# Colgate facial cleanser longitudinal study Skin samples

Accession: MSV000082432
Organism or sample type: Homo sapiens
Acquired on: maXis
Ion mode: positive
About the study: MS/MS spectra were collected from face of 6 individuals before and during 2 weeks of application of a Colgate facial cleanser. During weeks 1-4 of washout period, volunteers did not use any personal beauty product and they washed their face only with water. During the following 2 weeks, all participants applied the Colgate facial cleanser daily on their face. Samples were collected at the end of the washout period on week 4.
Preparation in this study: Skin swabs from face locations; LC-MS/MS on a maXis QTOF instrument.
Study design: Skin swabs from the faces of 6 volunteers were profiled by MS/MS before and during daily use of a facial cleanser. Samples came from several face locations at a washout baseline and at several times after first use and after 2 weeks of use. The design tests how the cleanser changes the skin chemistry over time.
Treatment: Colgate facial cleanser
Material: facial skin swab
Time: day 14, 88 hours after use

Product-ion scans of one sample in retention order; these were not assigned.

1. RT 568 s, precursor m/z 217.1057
	171.004  8
	217.106  100

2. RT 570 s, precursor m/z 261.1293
	260.150  7
	261.131  100

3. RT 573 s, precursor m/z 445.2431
	95.047  17
	151.093  10
	183.100  14
	225.043  12
	225.112  20
	283.152  11
	289.237  12
	343.150  19
	353.231  12
	354.238  8
	400.253  14
	443.307  14
	443.348  9
	445.243  100

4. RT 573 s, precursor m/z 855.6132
	87.045  2
	173.156  2
	223.060  3
	227.042  2
	281.251  2
	282.247  2
	297.111  3
	299.064  4
	355.072  4
	356.068  3
	360.066  2
	361.028  3
	371.101  4
	372.104  3
	374.292  2
	445.113  5
	446.122  6
	447.134  4
	448.115  2
	851.668  3
	853.670  2
	855.617  100

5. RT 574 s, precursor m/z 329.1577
	98.981  14
	123.038  19
	191.067  10
	223.130  7
	251.206  8
	267.154  12
	270.211  11
	271.172  19
	293.205  6
	310.274  6
	311.184  5
	327.065  17
	329.155  100

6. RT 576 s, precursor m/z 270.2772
	210.181  13
	240.223  16
	247.985  10
	270.276  100

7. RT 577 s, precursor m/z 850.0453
	203.130  5
	228.918  4
	247.170  7
	285.239  4
	299.930  5
	339.947  4
	471.957  5
	543.971  6
	563.970  8
	583.964  5
	655.977  4
	675.988  25
	676.977  4
	808.002  100
	809.005  27
	845.630  5
	850.047  59

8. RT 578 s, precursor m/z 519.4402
	108.092  19
	121.103  23
	123.040  19
	137.134  19
	149.135  28
	157.122  23
	180.105  20
	195.099  21
	199.104  21
	219.205  19
	229.104  21
	249.229  22
	280.270  43
	284.262  19
	295.203  22
	298.276  35
	405.271  32
	503.102  24
	504.448  22
	517.330  37
	517.426  21
	519.436  100

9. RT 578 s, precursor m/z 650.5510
	104.069  8
	135.121  5
	227.211  8
	241.230  8
	248.239  6
	262.253  5
	309.158  7
	316.264  5
	327.208  5
	334.273  35
	349.205  7
	360.982  6
	372.326  5
	402.336  19
	432.345  12
	446.368  7
	448.381  5
	458.371  5
	466.331  6
	647.427  15
	648.484  10
	650.547  100

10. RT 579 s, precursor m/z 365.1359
	99.075  90
	101.070  75
	115.074  77
	141.089  89
	165.131  92
	209.083  100
	242.109  62
	279.119  81
	329.212  52
	360.190  41
	363.133  27
	363.165  55
	363.212  66
	363.303  16

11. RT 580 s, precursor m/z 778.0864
	87.048  20
	145.081  13
	215.147  9
	227.187  25
	231.162  10
	243.934  12
	246.906  13
	261.155  12
	281.235  9
	297.929  11
	299.272  10
	375.210  9
	427.307  14
	429.951  11
	470.933  11
	541.951  21
	561.946  13
	581.950  11
	593.306  10
	693.971  100
	694.978  20
	736.021  42

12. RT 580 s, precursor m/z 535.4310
	97.101  9
	152.156  11
	205.154  12
	222.114  10
	233.181  7
	249.114  8
	261.164  8
	265.194  10
	281.303  9
	282.276  15
	283.231  21
	284.231  11
	296.294  7
	300.314  11
	311.255  27
	355.143  9
	477.286  9
	489.806  7
	518.530  12
	532.313  9
	532.398  9
	535.426  100

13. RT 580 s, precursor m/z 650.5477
	93.070  13
	104.075  12
	137.136  9
	181.158  9
	184.128  10
	233.169  13
	236.950  10
	311.255  9
	316.300  9
	334.271  16
	335.180  9
	337.099  17
	402.358  17
	403.334  12
	404.345  12
	422.247  12
	458.360  9
	615.295  10
	647.439  28
	647.497  12
	648.430  11
	650.557  100

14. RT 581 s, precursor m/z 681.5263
	184.060  2
	211.091  2
	242.212  2
	249.170  2
	254.212  1
	271.150  1
	281.243  2
	311.295  2
	326.107  2
	339.162  2
	345.076  2
	353.924  2
	513.249  4
	597.921  2
	603.426  2
	608.425  2
	625.371  3
	640.002  2
	677.556  1
	678.397  2
	679.508  11
	681.525  100

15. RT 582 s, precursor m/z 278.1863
	155.107  13
	179.015  5
	203.096  21
	221.154  10
	233.132  41
	236.048  12
	256.063  8
	276.279  16
	278.190  100

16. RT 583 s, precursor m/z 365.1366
	87.048  95
	101.060  100
	136.087  51
	138.058  72
	174.984  65
	199.023  39
	305.138  47
	346.312  40
	363.139  52
	363.214  77
	363.303  60

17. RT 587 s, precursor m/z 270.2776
	102.060  16
	124.080  12
	145.013  15
	159.102  19
	172.078  15
	189.125  15
	222.030  16
	230.139  18
	236.163  5
	268.269  27
	270.276  100

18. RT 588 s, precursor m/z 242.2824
	143.100  9
	206.115  21
	223.132  21
	242.281  100

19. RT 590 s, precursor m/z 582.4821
	121.102  5
	123.118  5
	162.144  6
	166.092  5
	175.146  9
	231.215  7
	260.234  9
	266.191  5
	266.208  5
	271.153  5
	271.240  5
	292.303  4
	293.167  6
	308.161  5
	325.279  7
	327.280  5
	334.268  27
	335.274  15
	365.286  6
	390.300  5
	564.552  5
	582.484  100

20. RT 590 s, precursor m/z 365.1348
	111.119  98
	141.030  100
	179.002  45
	179.068  79
	222.040  64
	259.152  45
	293.128  86
	305.127  55
	324.081  78
	338.398  31
	348.134  81
	363.177  78
	363.215  78

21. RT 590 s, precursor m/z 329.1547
	124.085  6
	159.155  17
	197.079  20
	256.163  12
	265.255  10
	282.065  11
	283.148  10
	327.132  12
	327.201  9
	329.156  100

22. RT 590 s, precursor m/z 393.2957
	113.133  11
	149.021  14
	199.030  11
	245.116  7
	251.040  9
	281.175  12
	325.164  6
	328.226  7
	368.988  11
	391.168  3
	391.239  9
	393.294  100

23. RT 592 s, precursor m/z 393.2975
	97.095  18
	307.145  8
	319.192  12
	390.963  7
	391.155  10
	391.203  14
	391.241  9
	393.301  100

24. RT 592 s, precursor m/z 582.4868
	104.068  3
	105.073  3
	135.115  2
	147.117  2
	175.147  2
	184.136  3
	198.151  3
	205.041  2
	231.207  3
	257.170  2
	261.242  4
	266.214  2
	318.270  2
	319.286  5
	329.288  2
	332.261  2
	334.275  27
	352.286  2
	364.282  3
	366.286  2
	409.186  2
	582.487  100

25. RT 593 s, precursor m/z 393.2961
	98.985  9
	181.125  6
	208.095  8
	296.104  4
	336.314  8
	347.142  7
	359.235  3
	363.175  6
	375.259  5
	391.159  8
	391.201  8
	391.241  9
	393.298  100

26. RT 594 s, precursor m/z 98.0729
	80.592  3
	80.943  23
	98.071  100

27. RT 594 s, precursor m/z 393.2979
	107.965  5
	118.087  7
	138.908  3
	144.998  2
	149.022  8
	150.111  2
	171.011  4
	263.066  4
	265.118  7
	293.102  8
	313.303  5
	334.128  5
	359.258  5
	391.204  14
	393.297  100

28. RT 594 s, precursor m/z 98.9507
	80.937  35
	98.952  100

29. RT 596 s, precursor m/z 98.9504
	78.000  3
	80.939  11
	98.950  100

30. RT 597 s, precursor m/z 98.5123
	78.000  6
	80.939  4
	87.004  100
	90.009  6
	90.947  18
	91.949  7
	96.012  18

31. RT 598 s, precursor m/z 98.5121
	77.998  6
	87.005  100
	90.946  12
	96.009  44
	97.010  14

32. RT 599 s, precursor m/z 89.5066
	77.998  10
	87.005  100

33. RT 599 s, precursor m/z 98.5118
	77.999  13
	78.012  9
	81.937  4
	86.008  9
	87.004  100
	88.007  14
	90.946  22
	92.949  5
	96.010  45
